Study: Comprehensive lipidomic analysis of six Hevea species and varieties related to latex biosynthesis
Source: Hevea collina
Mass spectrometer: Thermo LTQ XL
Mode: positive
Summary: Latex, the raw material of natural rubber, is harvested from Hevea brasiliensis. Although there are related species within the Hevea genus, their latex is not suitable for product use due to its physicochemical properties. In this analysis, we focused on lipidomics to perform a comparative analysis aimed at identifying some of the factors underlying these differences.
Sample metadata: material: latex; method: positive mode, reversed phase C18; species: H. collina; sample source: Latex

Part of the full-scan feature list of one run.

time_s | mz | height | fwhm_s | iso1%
829 | 677.4 | 3.3e3 | 11 | -
829 | 249.1 | 1.6e3 | 13 | -
830 | 299.1 | 5.3e3 | 32 | -
832 | 209.1 | 4.3e3 | 20 | -
832 | 225.0 | 2.7e3 | 24 | -
832 | 203.2 | 2.2e3 | 20 | -
836 | 1010.4 | 7.0e3 | 12 | -
838 | 281.1 | 4.4e3 | 200 | -
838 | 281.1 | 4.2e3 | 214 | -
838 | 401.1 | 3.3e3 | 77 | -
838 | 504.1 | 3.1e3 | 27 | -
840 | 415.1 | 4.4e3 | 37 | -
842 | 616.5 | 2.4e3 | 13 | -
844 | 1002.7 | 3.2e3 | 10 | -
844 | 331.2 | 3.2e3 | 67 | -
844 | 349.2 | 2.3e3 | 13 | -
845 | 687.2 | 3.9e3 | 91 | -
845 | 1202.8 | 3.6e3 | 8 | -
846 | 341.1 | 5.6e3 | 13 | -
846 | 299.1 | 5.4e3 | 16 | -
846 | 487.3 | 2.4e3 | 13 | -
846 | 231.2 | 2.0e3 | 6 | -
848 | 716.2 | 8.2e3 | 300 | -
848 | 532.4 | 2.9e3 | 11 | -
848 | 466.6 | 2.4e3 | 8 | -
849 | 313.3 | 2.9e3 | 78 | -
849 | 356.1 | 2.1e3 | 8 | -
850 | 503.1 | 5.7e3 | 109 | -
850 | 858.7 | 3.4e3 | 10 | -
850 | 312.3 | 2.9e3 | 10 | -
851 | 791.2 | 4.7e3 | 145 | -
851 | 489.3 | 6.2e3 | 5 | -
851 | 698.2 | 5.6e3 | 100 | -
852 | 341.1 | 5.7e3 | 28 | -
852 | 960.8 | 3.0e3 | 8 | -
852 | 1260.6 | 2.2e3 | 12 | -
854 | 299.1 | 6.2e3 | 164 | -
854 | 761.5 | 5.2e3 | 10 | 56
855 | 497.2 | 4.2e3 | 121 | -
855 | 419.3 | 2.4e3 | 7 | -
859 | 519.2 | 4.0e3 | 49 | -
859 | 225.0 | 2.1e3 | 53 | -
863 | 499.3 | 7.0e3 | 18 | -
863 | 221.1 | 3.7e3 | 86 | -
867 | 204.1 | 6.8e3 | 24 | -
867 | 223.1 | 5.9e3 | 137 | -
867 | 222.1 | 3.2e3 | 21 | -
875 | 497.2 | 3.2e3 | 13 | -
875 | 763.3 | 1.8e3 | 17 | -
877 | 431.0 | 1.5e3 | 19 | -
882 | 513.3 | 7.0e3 | 11 | -
882 | 341.1 | 6.5e3 | 29 | -
882 | 441.3 | 2.7e3 | 43 | -
884 | 504.1 | 2.3e3 | 34 | -
884 | 203.2 | 2.1e3 | 40 | -
888 | 429.1 | 6.4e3 | 126 | -
892 | 532.4 | 3.5e3 | 54 | -
896 | 1129.9 | 5.2e3 | 45 | -
899 | 231.1 | 3.2e3 | 37 | -
902 | 653.4 | 2.8e3 | 14 | -
902 | 746.3 | 1.9e3 | 20 | -
904 | 315.2 | 3.6e3 | 25 | -
906 | 359.0 | 4.3e3 | 57 | -
906 | 231.2 | 3.6e3 | 28 | -
906 | 349.2 | 2.9e3 | 31 | -
908 | 503.1 | 5.3e3 | 113 | -
909 | 883.2 | 3.0e3 | 51 | -
909 | 283.0 | 1.3e3 | 23 | -
909 | 427.1 | 1.9e3 | 34 | -
910 | 1146.6 | 2.6e3 | 183 | -
910 | 331.2 | 2.3e3 | 55 | -
912 | 837.6 | 4.5e3 | 10 | -
912 | 315.2 | 3.0e3 | 36 | -
923 | 801.6 | 8.3e3 | 17 | -
923 | 219.2 | 7.7e3 | 14 | -
926 | 297.1 | 2.6e3 | 27 | -
927 | 341.1 | 5.0e3 | 8 | -
932 | 851.6 | 5.0e3 | 15 | 44
932 | 807.2 | 3.6e3 | 39 | -
934 | 888.5 | 6.5e3 | 13 | -
934 | 871.5 | 6.5e3 | 11 | 47
934 | 647.4 | 3.6e3 | 11 | -
937 | 595.2 | 6.2e3 | 159 | -
939 | 519.4 | 7.5e3 | 17 | 32
939 | 670.5 | 4.3e3 | 8 | -
939 | 710.5 | 4.2e3 | 9 | -
939 | 385.3 | 3.1e3 | 6 | -
939 | 1260.6 | 2.0e3 | 12 | -
941 | 1019.6 | 7.5e3 | 15 | 73
941 | 1015.6 | 3.2e3 | 6 | -
942 | 698.5 | 8.1e3 | 13 | 68
942 | 1003.3 | 2.6e3 | 21 | -
943 | 341.1 | 4.8e3 | 20 | -
943 | 313.3 | 2.7e3 | 23 | -
949 | 545.4 | 8.9e3 | 12 | 34
949 | 283.3 | 3.3e3 | 17 | -
949 | 411.3 | 3.2e3 | 21 | -
949 | 1146.6 | 2.8e3 | 28 | -
953 | 225.0 | 3.2e3 | 57 | -
955 | 640.6 | 5.7e3 | 12 | -
958 | 219.2 | 3.8e3 | 100 | -
959 | 1033.6 | 6.9e3 | 10 | 60
959 | 532.4 | 3.0e3 | 10 | -
960 | 1028.7 | 4.1e3 | 14 | 55
960 | 745.3 | 3.9e3 | 137 | -
962 | 371.1 | 8.7e3 | 105 | -
962 | 349.2 | 2.7e3 | 14 | -
964 | 445.1 | 4.3e3 | 54 | -
964 | 744.6 | 2.5e3 | 12 | -
966 | 341.1 | 5.9e3 | 19 | -
966 | 519.2 | 3.8e3 | 36 | -
970 | 697.2 | 8.4e3 | 60 | -
970 | 870.7 | 3.1e3 | 14 | -
970 | 991.6 | 3.0e3 | 10 | -
971 | 209.1 | 3.9e3 | 23 | -
972 | 841.5 | 3.6e3 | 14 | 60
973 | 886.5 | 5.1e3 | 12 | 87
973 | 815.5 | 4.5e3 | 12 | -
976 | 858.5 | 5.1e3 | 8 | -
976 | 427.2 | 2.8e3 | 16 | -
976 | 331.1 | 2.4e3 | 23 | -
976 | 573.3 | 2.3e3 | 9 | -
980 | 415.1 | 3.9e3 | 135 | -
982 | 534.5 | 8.4e3 | 16 | -
983 | 752.5 | 7.5e3 | 9 | -
983 | 1182.8 | 7.1e3 | 8 | 80
985 | 815.5 | 7.8e3 | 14 | 42
985 | 751.6 | 4.8e3 | 29 | -
985 | 401.1 | 3.9e3 | 129 | -
985 | 1003.3 | 3.4e3 | 23 | -
985 | 884.3 | 2.9e3 | 32 | -
987 | 1146.6 | 2.8e3 | 60 | -
989 | 297.1 | 3.2e3 | 111 | -
993 | 531.4 | 5.0e3 | 16 | -
993 | 790.4 | 3.8e3 | 111 | -
1001 | 516.4 | 7.9e3 | 25 | -
1005 | 767.3 | 2.5e3 | 21 | -
1009 | 341.1 | 7.6e3 | 60 | -
1009 | 1209.8 | 7.4e3 | 16 | -
1009 | 601.5 | 5.8e3 | 12 | -
1009 | 221.1 | 3.5e3 | 178 | -
1012 | 719.5 | 6.1e3 | 24 | -
1012 | 223.1 | 4.6e3 | 87 | -
1012 | 415.1 | 3.2e3 | 24 | -
1012 | 791.5 | 3.2e3 | 24 | -
1014 | 662.5 | 7.6e3 | 16 | 38
1014 | 519.2 | 3.7e3 | 66 | -
1014 | 203.2 | 2.7e3 | 49 | -
1017 | 422.8 | 5.5e3 | 53 | -
1017 | 311.3 | 2.9e3 | 37 | -
1022 | 726.5 | 8.5e3 | 12 | 51
1022 | 283.2 | 2.8e3 | 33 | -
1026 | 420.9 | 2.6e3 | 37 | -
1030 | 445.1 | 5.5e3 | 73 | -
1030 | 786.6 | 4.9e3 | 24 | -
1034 | 817.5 | 7.4e3 | 16 | -
1034 | 812.6 | 6.3e3 | 28 | 71
1034 | 687.2 | 3.5e3 | 190 | -
1038 | 497.2 | 6.2e3 | 172 | -
1042 | 341.1 | 5.8e3 | 30 | -
1049 | 623.4 | 6.3e3 | 10 | -
1049 | 249.1 | 3.0e3 | 49 | -
1051 | 960.7 | 6.3e3 | 15 | 49
1056 | 409.9 | 4.5e3 | 22 | -
1056 | 357.0 | 4.0e3 | 43 | -
1060 | 791.4 | 2.9e3 | 17 | -
1060 | 203.1 | 2.7e3 | 27 | -
1060 | 446.1 | 1.9e3 | 38 | -
1064 | 580.5 | 6.7e3 | 21 | -
1064 | 544.5 | 4.8e3 | 16 | -
1064 | 744.7 | 4.3e3 | 22 | -
1064 | 575.5 | 3.7e3 | 34 | -
1068 | 721.5 | 6.7e3 | 22 | -
1068 | 659.5 | 5.7e3 | 19 | -
1068 | 331.2 | 3.2e3 | 47 | -
1068 | 717.4 | 2.7e3 | 23 | -
1072 | 341.1 | 5.9e3 | 27 | -
1083 | 430.3 | 7.1e3 | 17 | -
1083 | 762.3 | 5.5e3 | 35 | -
1083 | 349.2 | 3.4e3 | 91 | -
1083 | 231.1 | 1.8e3 | 18 | -
1087 | 532.4 | 3.6e3 | 161 | -
1087 | 596.2 | 2.2e3 | 35 | -
1090 | 1194.8 | 8.7e3 | 11 | -
1093 | 299.1 | 5.9e3 | 106 | -
1093 | 779.6 | 4.8e3 | 16 | -
1096 | 503.1 | 6.0e3 | 150 | -
1096 | 748.6 | 4.3e3 | 11 | -
1096 | 619.5 | 3.4e3 | 8 | -
1098 | 537.5 | 7.8e3 | 13 | 44
1098 | 341.1 | 5.8e3 | 14 | -
1098 | 639.2 | 3.1e3 | 38 | -
1098 | 297.1 | 2.8e3 | 42 | -
1098 | 614.5 | 2.5e3 | 7 | -
1098 | 643.5 | 3.7e3 | 10 | -
1098 | 665.4 | 3.4e3 | 5 | -
1100 | 745.3 | 4.7e3 | 194 | -
1100 | 808.2 | 3.5e3 | 86 | -
1101 | 941.6 | 4.1e3 | 14 | -
1101 | 884.3 | 4.0e3 | 111 | -
